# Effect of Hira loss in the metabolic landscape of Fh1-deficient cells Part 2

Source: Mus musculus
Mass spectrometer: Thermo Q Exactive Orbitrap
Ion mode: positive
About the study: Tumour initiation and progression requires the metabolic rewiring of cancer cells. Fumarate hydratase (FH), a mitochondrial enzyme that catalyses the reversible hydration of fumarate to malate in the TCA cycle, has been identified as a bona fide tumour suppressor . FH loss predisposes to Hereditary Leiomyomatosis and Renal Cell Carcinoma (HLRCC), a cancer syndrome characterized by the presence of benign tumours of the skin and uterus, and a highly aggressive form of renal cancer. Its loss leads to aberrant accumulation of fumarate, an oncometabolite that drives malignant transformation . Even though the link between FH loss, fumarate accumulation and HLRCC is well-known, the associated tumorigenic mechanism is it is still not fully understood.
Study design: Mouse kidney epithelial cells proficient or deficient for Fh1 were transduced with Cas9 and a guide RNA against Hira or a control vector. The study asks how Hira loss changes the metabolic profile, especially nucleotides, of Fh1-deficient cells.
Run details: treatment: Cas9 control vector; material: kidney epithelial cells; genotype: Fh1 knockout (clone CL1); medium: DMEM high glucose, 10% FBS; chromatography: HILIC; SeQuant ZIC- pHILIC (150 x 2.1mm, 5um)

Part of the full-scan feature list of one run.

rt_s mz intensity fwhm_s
72 609.901 5.4e5 12
72 672.447 5.4e5 7
72 803.053 5.2e5 9
72 619.403 4.4e5 7
72 882.601 4.0e5 9
73 786.521 1.4e6 14
73 610.183 1.4e6 10
73 774.544 1.1e6 14
73 840.645 1.0e6 14
73 824.614 9.8e5 12
73 667.442 9.6e5 7
73 811.050 8.6e5 7
73 799.638 8.3e5 19
73 688.525 7.1e5 19
73 822.596 6.6e5 12
73 830.570 6.4e5 12
73 767.025 6.0e5 6
73 722.999 4.5e5 9
73 717.487 4.1e5 7
73 90.066 2.8e5 5
73 79.841 2.6e5 9
73 821.530 2.5e5 9
74 84.396 1.4e6 16
74 764.522 1.4e6 10
74 860.616 1.4e6 12
74 780.588 1.3e6 14
74 663.452 1.3e6 9
74 714.542 1.2e6 11
74 98.984 1.1e6 25
74 87.511 1.1e6 15
74 776.553 9.8e5 14
74 829.529 9.6e5 7
74 807.517 9.1e5 12
74 84.395 9.0e5 14
74 743.540 8.9e5 11
74 738.505 8.9e5 14
74 820.582 8.2e5 15
74 824.649 8.1e5 6
74 868.591 7.9e5 6
74 842.624 7.6e5 16
74 874.571 7.3e5 7
74 858.601 7.3e5 9
74 777.506 7.3e5 9
74 856.583 7.2e5 16
74 87.176 6.8e5 12
74 87.509 6.8e5 12
74 789.036 6.7e5 6
74 261.148 6.4e5 7
74 851.544 5.9e5 7
74 825.065 5.8e5 5
74 664.526 5.8e5 7
74 81.169 5.4e5 15
74 813.681 5.1e5 14
74 565.875 4.7e5 9
74 683.435 4.5e5 7
74 826.628 4.4e5 9
74 87.287 4.1e5 10
74 87.623 3.8e5 7
74 86.950 2.1e5 10
75 84.620 1.3e6 16
75 862.630 1.3e6 11
75 716.936 1.2e6 10
75 609.400 1.2e6 10
75 618.399 1.1e6 14
75 590.425 1.1e6 6
75 81.506 1.0e6 15
75 816.589 1.0e6 15
75 778.573 9.7e5 16
75 81.170 9.5e5 15
75 167.034 8.8e5 17
75 676.492 8.3e5 11
75 587.387 8.2e5 10
75 556.441 7.6e5 11
75 711.468 7.6e5 12
75 692.521 7.6e5 17
75 645.429 7.3e5 7
75 739.506 7.3e5 12
75 702.539 7.2e5 17
75 121.028 7.0e5 17
75 84.619 6.6e5 15
75 752.520 6.6e5 14
75 733.485 6.5e5 14
75 634.451 6.4e5 7
75 726.505 6.4e5 14
75 855.076 6.2e5 9
75 755.494 6.1e5 10
75 866.624 6.0e5 10
75 600.467 5.7e5 11
75 478.353 5.3e5 9
75 86.951 4.8e5 14
75 570.457 4.2e5 14
75 87.174 4.1e5 11
75 81.282 3.9e5 10
75 82.955 2.2e5 9
76 754.572 1.3e6 16
76 738.948 9.3e5 17
76 728.557 9.2e5 14
76 494.347 7.7e5 15
76 512.985 7.5e5 5
76 678.473 7.1e5 16
